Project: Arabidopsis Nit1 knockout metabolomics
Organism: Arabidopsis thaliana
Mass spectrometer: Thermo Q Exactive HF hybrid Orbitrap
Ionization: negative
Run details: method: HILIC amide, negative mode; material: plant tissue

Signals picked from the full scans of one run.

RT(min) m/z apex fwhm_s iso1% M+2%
1.66 236.7588 2.4e5 2 - -
1.66 225.7956 2.4e5 2 - -
1.66 100.9039 2.1e5 3 - -
1.67 188.8968 6.8e5 8 - -
1.67 204.8709 4.3e5 7 - -
1.67 223.7980 4.3e5 2 - -
1.67 190.8939 4.2e5 8 - -
1.67 123.9009 4.1e5 3 - -
1.67 367.0784 3.1e5 5 - -
1.67 180.8518 3.0e5 2 - -
1.67 221.8001 2.9e5 2 - -
1.67 138.8591 2.8e5 3 - -
1.67 285.0188 2.8e5 4 17 -
1.67 206.8681 2.8e5 8 - -
1.67 73.0282 2.5e5 3 - -
1.68 103.0388 2.2e6 2 4 -
1.68 175.0240 1.9e6 6 6 -
1.68 368.0811 1.3e6 4 19 -
1.68 71.0125 1.2e6 8 - -
1.68 159.0653 9.3e5 2 - -
1.68 186.1129 6.6e5 12 9 -
1.68 115.0388 5.4e5 4 - -
1.68 99.0075 5.2e5 11 - -
1.68 127.0026 5.0e5 12 - -
1.68 93.0445 4.5e5 2 - -
1.68 451.0287 3.8e5 9 - -
1.68 316.0311 3.8e5 11 15 -
1.68 190.0503 3.6e5 4 - -
1.68 203.9967 2.1e5 5 - -
1.69 138.0379 2.4e5 5 - -
1.70 61.9870 2.7e6 3 - -
1.70 380.0989 3.6e5 3 16 -
1.71 137.0346 3.6e6 5 - -
1.71 93.0445 4.2e5 3 - -
1.71 116.0058 4.1e5 10 - -
1.71 171.0113 3.0e5 8 11 -
1.72 100.9324 1.8e6 6 - -
1.72 404.0392 1.4e6 4 19 32
1.72 207.0506 2.3e5 6 - -
1.74 61.9870 2.7e6 2 - -
